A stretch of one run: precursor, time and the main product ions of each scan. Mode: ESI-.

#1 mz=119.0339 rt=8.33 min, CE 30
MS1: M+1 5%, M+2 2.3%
- s, 40-100%: 61.987
- m, 10-40%: 79.956 / 94.029 / 57.749 / 66.860 / 68.267 / 98.164 / 84.126 / 59.628

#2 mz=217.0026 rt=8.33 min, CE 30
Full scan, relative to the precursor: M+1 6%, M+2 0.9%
- s, 40-100%: 59.013 / 174.992
- m, 10-40%: 217.002
- w, 0-10%: 173.012

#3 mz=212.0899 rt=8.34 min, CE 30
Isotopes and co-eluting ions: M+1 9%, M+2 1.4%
- s, 40-100%: 130.086

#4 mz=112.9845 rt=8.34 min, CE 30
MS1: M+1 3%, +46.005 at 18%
- s, 40-100%: 68.995
- w, 0-10%: 112.984

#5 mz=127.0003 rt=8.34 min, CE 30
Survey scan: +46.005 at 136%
- s, 40-100%: 59.013
- m, 10-40%: 127.003

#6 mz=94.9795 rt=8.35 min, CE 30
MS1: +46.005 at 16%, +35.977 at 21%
- s, 40-100%: 76.969 / 94.980

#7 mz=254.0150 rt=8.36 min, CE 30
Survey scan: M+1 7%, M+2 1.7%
- s, 40-100%: 61.987
- w, 0-10%: 61.956

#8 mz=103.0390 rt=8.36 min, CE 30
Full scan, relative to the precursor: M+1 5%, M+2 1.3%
- s, 40-100%: 59.013
- m, 10-40%: 103.039
- w, 0-10%: 57.033 / 73.028

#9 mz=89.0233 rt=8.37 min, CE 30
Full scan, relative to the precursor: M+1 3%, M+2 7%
- s, 40-100%: 89.023
- w, 0-10%: 71.013 / 87.008 / 54.906

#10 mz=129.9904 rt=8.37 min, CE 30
- s, 40-100%: 129.990 / 84.081

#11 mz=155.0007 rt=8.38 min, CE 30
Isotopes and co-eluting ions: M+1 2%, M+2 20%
- s, 40-100%: 59.013

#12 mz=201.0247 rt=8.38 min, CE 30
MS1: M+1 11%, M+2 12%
- s, 40-100%: 59.013
- m, 10-40%: 201.025 / 157.035

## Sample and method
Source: Mus musculus
Instrument: Thermo Q Exactive HF-X Orbitrap
Extract: acetonitrile/methanol/water 4/4/2
Treatment: fasting 18 h
Genotype: hepatic Pptc7 knockout
Material: Liver
Method: HILIC negative mode
Sample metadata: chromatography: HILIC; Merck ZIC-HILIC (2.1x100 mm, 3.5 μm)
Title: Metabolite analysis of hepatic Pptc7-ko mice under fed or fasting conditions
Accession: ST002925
